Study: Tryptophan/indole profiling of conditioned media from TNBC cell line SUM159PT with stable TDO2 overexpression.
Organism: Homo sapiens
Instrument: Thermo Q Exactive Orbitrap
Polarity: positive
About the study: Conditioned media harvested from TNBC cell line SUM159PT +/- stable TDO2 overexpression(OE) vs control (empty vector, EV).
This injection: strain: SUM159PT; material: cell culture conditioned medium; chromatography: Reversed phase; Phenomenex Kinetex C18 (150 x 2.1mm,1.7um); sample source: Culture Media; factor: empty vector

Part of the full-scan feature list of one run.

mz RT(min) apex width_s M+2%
378.900 0.60 1.8e6 2 -
446.887 0.60 1.8e6 2 -
177.061 0.60 1.5e6 3 -
287.070 0.60 1.3e6 2 -
310.912 0.60 1.2e6 2 -
514.874 0.60 1.0e6 2 -
169.095 0.60 9.9e5 4 -
174.938 0.60 9.0e5 2 -
423.044 0.60 8.4e5 2 -
559.019 0.60 7.5e5 2 -
582.862 0.60 7.5e5 2 -
491.032 0.60 7.3e5 2 -
313.035 0.60 6.4e5 3 -
650.849 0.60 6.0e5 2 -
90.977 0.61 6.0e7 2 -
242.925 0.61 7.3e6 2 7
555.019 0.61 2.1e6 2 -
623.006 0.61 1.6e6 2 -
200.040 0.61 1.3e6 3 -
690.993 0.61 1.1e6 1 -
106.950 0.61 9.6e5 2 -
758.981 0.61 9.0e5 1 -
132.003 0.61 7.2e5 3 -
300.904 0.61 6.7e5 2 -
255.978 0.61 6.6e5 2 -
826.968 0.61 6.1e5 1 -
351.057 0.61 1.2e7 2 4
104.107 0.61 1.2e7 1 -
219.083 0.61 8.5e6 3 -
419.044 0.61 6.9e6 1 -
487.031 0.61 3.3e6 2 -
488.872 0.61 2.7e6 1 -
624.846 0.61 1.9e6 1 -
692.834 0.61 1.4e6 1 -
178.059 0.61 1.3e6 4 -
422.881 0.61 1.2e6 1 -
232.917 0.61 9.4e5 2 -
269.993 0.61 6.9e5 1 -
261.087 0.62 1.0e8 3 4
283.069 0.62 4.2e7 3 4
80.948 0.62 9.5e6 1 -
218.920 0.62 6.7e6 2 -
352.897 0.62 4.8e6 1 -
420.884 0.62 3.8e6 2 -
284.910 0.62 1.9e6 2 -
232.896 0.62 1.7e6 2 -
354.894 0.62 1.5e6 1 -
543.149 0.62 1.4e6 2 -
477.003 0.62 1.4e6 2 -
302.114 0.62 1.3e6 2 -
478.843 0.62 1.3e6 1 -
134.019 0.62 1.0e6 2 -
544.990 0.62 9.9e5 1 -
612.977 0.62 9.4e5 1 -
411.012 0.62 7.1e5 2 -
611.137 0.62 7.1e5 1 -
234.894 0.62 6.5e5 2 -
216.923 0.62 2.1e7 2 -
197.101 0.62 1.3e7 3 -
299.043 0.62 3.2e6 2 9
280.092 0.62 2.2e6 2 -
409.015 0.62 2.1e6 2 -
342.868 0.62 2.0e6 1 -
410.855 0.62 1.9e6 1 -
344.865 0.62 1.2e6 1 -
412.852 0.62 1.1e6 1 -
179.090 0.62 1.1e6 3 -
457.181 0.62 9.6e5 2 -
468.814 0.62 6.6e5 1 -
104.107 0.63 7.4e7 1 -
206.894 0.63 5.5e6 1 -
140.068 0.63 4.2e6 1 -
208.891 0.63 3.2e6 1 -
148.935 0.63 2.0e6 2 -
274.881 0.63 1.9e6 2 -
332.839 0.63 1.2e6 1 -
276.878 0.63 1.0e6 2 -
334.836 0.63 9.9e5 1 -
225.034 0.63 9.5e5 2 -
392.795 0.63 9.4e5 1 -
466.974 0.63 7.9e5 1 -
150.932 0.63 6.3e5 2 -
203.052 0.63 1.5e7 4 1
341.028 0.63 4.9e6 2 32
164.930 0.63 3.9e6 6 -
205.068 0.63 3.4e6 3 -
264.852 0.63 1.9e6 2 -
266.849 0.63 1.9e6 2 -
324.808 0.63 1.1e6 1 -
322.811 0.63 8.2e5 1 -
222.888 0.63 7.9e5 4 -
516.901 0.63 7.8e5 2 -
382.766 0.63 7.4e5 1 -
244.079 0.63 6.2e5 4 -
239.106 0.64 9.0e7 2 4
175.119 0.64 6.4e7 4 -
80.948 0.64 2.8e7 2 -
90.055 0.64 1.2e7 2 -
82.945 0.64 9.6e6 2 -
147.076 0.64 5.8e6 3 -
